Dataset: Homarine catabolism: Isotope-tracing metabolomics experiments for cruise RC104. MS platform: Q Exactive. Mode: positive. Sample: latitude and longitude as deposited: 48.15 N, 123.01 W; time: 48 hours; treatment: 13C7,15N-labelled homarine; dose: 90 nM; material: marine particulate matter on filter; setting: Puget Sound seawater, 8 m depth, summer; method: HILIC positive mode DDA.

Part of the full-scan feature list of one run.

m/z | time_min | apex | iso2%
138.034 | 6.03 | 3.7e4 | -
60.058 | 6.03 | 2.8e4 | -
107.061 | 6.03 | 2.0e4 | -
202.128 | 6.05 | 5.1e4 | -
230.247 | 6.05 | 4.8e4 | -
286.212 | 6.05 | 2.3e4 | -
146.055 | 6.07 | 6.2e4 | -
146.095 | 6.07 | 5.7e4 | -
145.910 | 6.07 | 5.7e4 | -
138.073 | 6.07 | 4.6e4 | -
99.082 | 6.07 | 4.3e4 | -
146.099 | 6.07 | 4.2e4 | -
138.077 | 6.07 | 3.2e4 | -
91.042 | 6.07 | 3.1e4 | -
125.038 | 6.07 | 2.9e4 | -
147.082 | 6.09 | 6.4e4 | -
84.048 | 6.09 | 6.2e4 | -
146.239 | 6.09 | 4.6e4 | -
146.048 | 6.09 | 4.1e4 | -
137.903 | 6.09 | 3.8e4 | -
138.080 | 6.09 | 3.4e4 | -
205.132 | 6.09 | 2.8e4 | -
282.119 | 6.12 | 6.1e4 | -
78.034 | 6.12 | 4.6e4 | -
219.079 | 6.13 | 6.7e4 | -
290.146 | 6.13 | 5.4e4 | -
138.474 | 6.13 | 5.1e4 | -
343.295 | 6.13 | 4.0e4 | -
176.018 | 6.13 | 3.7e4 | -
121.078 | 6.13 | 2.9e4 | -
275.102 | 6.15 | 6.3e4 | -
167.054 | 6.15 | 3.1e4 | -
141.073 | 6.17 | 5.8e4 | -
151.131 | 6.17 | 5.2e4 | -
99.067 | 6.17 | 2.3e4 | -
144.621 | 6.18 | 6.7e4 | -
167.083 | 6.18 | 5.2e4 | -
175.025 | 6.20 | 5.0e4 | -
175.123 | 6.20 | 3.2e4 | -
83.056 | 6.20 | 2.9e4 | -
124.077 | 6.22 | 5.8e4 | -
99.071 | 6.22 | 3.4e4 | -
103.055 | 6.24 | 6.6e4 | -
84.058 | 6.24 | 5.7e4 | -
60.064 | 6.24 | 4.8e4 | -
95.055 | 6.24 | 4.2e4 | -
161.096 | 6.26 | 4.9e4 | -
137.637 | 6.26 | 4.2e4 | -
256.165 | 6.26 | 2.5e4 | -
286.212 | 6.29 | 3.0e4 | -
134.096 | 6.31 | 2.4e4 | -
146.117 | 6.32 | 6.2e4 | -
285.200 | 6.32 | 2.9e4 | -
220.133 | 6.32 | 2.9e4 | -
253.093 | 6.32 | 2.8e4 | -
121.078 | 6.34 | 3.5e4 | -
91.055 | 6.34 | 2.6e4 | -
103.087 | 6.34 | 2.2e4 | -
134.117 | 6.36 | 4.0e4 | -
195.088 | 6.36 | 2.7e4 | -
178.089 | 6.38 | 4.4e4 | -
298.150 | 6.38 | 3.6e4 | -
145.911 | 6.38 | 3.1e4 | -
182.102 | 6.38 | 2.8e4 | -
210.050 | 6.38 | 2.6e4 | -
261.121 | 6.38 | 2.5e4 | -
67.042 | 6.38 | 2.0e4 | -
234.185 | 6.38 | 2.0e4 | -
275.075 | 6.38 | 1.9e4 | -
290.268 | 6.38 | 1.7e4 | -
355.368 | 6.38 | 1.7e4 | -
182.081 | 6.38 | 1.7e4 | -
253.118 | 6.38 | 1.6e4 | -
121.072 | 6.40 | 4.2e4 | -
128.131 | 6.40 | 4.0e4 | -
165.062 | 6.40 | 2.9e4 | -
102.067 | 6.40 | 2.8e4 | -
428.275 | 6.40 | 2.0e4 | -
192.174 | 6.40 | 1.8e4 | -
80.050 | 6.40 | 1.8e4 | -
126.066 | 6.40 | 1.7e4 | -
536.165 | 6.40 | 1.4e4 | -
313.175 | 6.40 | 1.4e4 | -
279.159 | 6.42 | 1.6e4 | -
146.108 | 6.45 | 3.4e4 | -
93.045 | 6.45 | 3.2e4 | -
175.108 | 6.45 | 2.1e4 | -
315.300 | 6.45 | 1.9e4 | -
243.206 | 6.45 | 1.8e4 | -
107.071 | 6.45 | 1.2e4 | -
218.138 | 6.47 | 2.2e4 | -
168.093 | 6.47 | 2.1e4 | -
107.049 | 6.47 | 1.2e4 | -
124.041 | 6.49 | 2.4e4 | -
336.325 | 6.49 | 1.9e4 | -
104.037 | 6.49 | 1.7e4 | -
188.128 | 6.49 | 1.5e4 | -
104.107 | 6.49 | 8.6e3 | -
131.118 | 6.51 | 1.7e4 | -
112.087 | 6.51 | 1.7e4 | -
